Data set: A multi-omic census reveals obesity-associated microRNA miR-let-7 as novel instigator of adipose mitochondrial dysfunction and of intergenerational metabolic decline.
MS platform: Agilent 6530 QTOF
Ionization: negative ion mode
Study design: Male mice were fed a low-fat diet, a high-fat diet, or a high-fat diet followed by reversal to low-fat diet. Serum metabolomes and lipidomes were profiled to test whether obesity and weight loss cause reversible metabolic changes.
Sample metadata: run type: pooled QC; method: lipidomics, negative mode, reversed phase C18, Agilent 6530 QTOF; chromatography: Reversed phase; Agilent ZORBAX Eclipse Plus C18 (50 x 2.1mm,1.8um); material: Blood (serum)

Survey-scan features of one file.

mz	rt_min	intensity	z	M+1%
505.264	0.99	4.9e3	-	-
171.027	1.00	3.7e4	1	6
379.245	1.00	4.5e3	1	27
179.055	1.00	4.3e3	-	-
237.149	1.01	3.4e3	-	-
587.364	1.02	2.2e4	1	32
558.285	1.02	4.5e3	-	-
216.934	1.02	4.2e3	-	-
157.001	1.03	4.7e3	-	-
476.277	1.04	4.0e4	1	24
586.360	1.04	5.4e3	-	-
742.354	1.04	3.6e3	1	42
504.308	1.05	5.5e3	-	-
578.346	1.06	4.5e5	1	30
660.348	1.06	2.0e4	1	34
1097.677	1.06	1.3e4	1	60
736.336	1.06	5.6e3	1	42
528.308	1.06	3.8e3	-	-
626.345	1.07	6.5e4	1	35
1121.678	1.07	1.0e4	1	63
582.285	1.07	7.0e3	-	-
343.227	1.07	6.2e3	1	30
602.346	1.07	1.8e5	1	32
500.281	1.07	6.1e4	1	30
524.278	1.07	5.6e4	1	30
606.285	1.07	6.1e3	-	-
1145.677	1.07	5.0e3	1	78
543.335	1.08	3.4e4	1	30
319.226	1.08	2.3e4	1	24
401.227	1.08	1.1e4	1	30
684.349	1.09	8.4e3	1	46
542.337	1.09	8.1e3	-	-
628.354	1.09	6.8e3	-	-
197.154	1.10	1.5e4	1	16
250.144	1.10	3.9e3	-	-
120.038	1.11	9.3e3	-	-
279.158	1.11	6.5e3	-	-
566.339	1.11	3.7e3	-	-
269.212	1.12	6.2e3	1	19
445.199	1.13	1.8e4	1	26
68.996	1.13	8.0e3	-	-
485.284	1.13	7.1e3	1	35
1287.016	1.13	4.9e3	1	31
265.147	1.13	4.8e3	1	16
181.071	1.13	4.4e3	-	-
291.197	1.14	3.4e3	-	-
499.308	1.15	5.1e4	-	-
232.975	1.15	3.9e3	-	-
599.324	1.15	3.6e3	-	-
498.310	1.16	1.2e4	-	-
1073.677	1.17	4.5e3	1	58
636.348	1.18	3.2e4	1	32
223.170	1.18	2.3e4	1	15
712.342	1.18	1.1e4	1	36
305.171	1.18	6.9e3	1	19
554.347	1.19	8.7e5	1	29
1049.678	1.19	4.2e4	1	60
480.308	1.19	1.1e4	1	30
1131.680	1.19	5.7e3	1	61
1545.010	1.19	5.7e3	1	88
530.304	1.19	5.3e3	-	-
608.319	1.19	5.2e3	1	33
234.976	1.19	4.9e3	1	13
630.366	1.19	4.0e3	-	-
540.329	1.20	3.9e3	1	33
584.350	1.20	3.8e3	-	-
305.208	1.20	3.8e3	-	-
455.282	1.21	4.9e4	1	27
557.349	1.21	1.2e4	-	-
1075.694	1.22	7.9e3	1	61
718.356	1.22	5.0e3	-	-
301.003	1.22	3.4e3	-	-
1594.017	1.23	3.5e3	1	49
586.340	1.24	4.5e3	-	-
604.360	1.25	2.8e4	1	35
668.341	1.25	3.8e3	1	42
452.277	1.26	5.1e4	1	22
235.169	1.26	4.4e3	1	21
534.282	1.26	6.7e3	1	31
411.255	1.29	2.7e4	1	25
410.259	1.29	7.1e3	-	-
513.322	1.29	3.9e3	-	-
542.313	1.31	5.5e3	-	-
624.316	1.31	4.6e3	1	37
199.170	1.33	2.6e4	1	16
156.992	1.33	6.8e3	-	-
281.173	1.33	5.8e3	1	17
580.361	1.34	2.9e5	1	31
239.059	1.34	2.0e4	1	23
1101.709	1.34	6.7e3	1	60
506.323	1.34	4.3e3	1	39
662.363	1.35	1.9e4	1	32
556.338	1.35	6.3e3	-	-
738.352	1.35	6.2e3	1	36
744.369	1.36	4.9e3	1	42
299.258	1.36	4.2e3	-	-
237.186	1.38	4.8e4	1	16
489.276	1.38	1.8e4	1	31
319.190	1.38	1.1e4	1	20
498.288	1.39	4.5e3	-	-
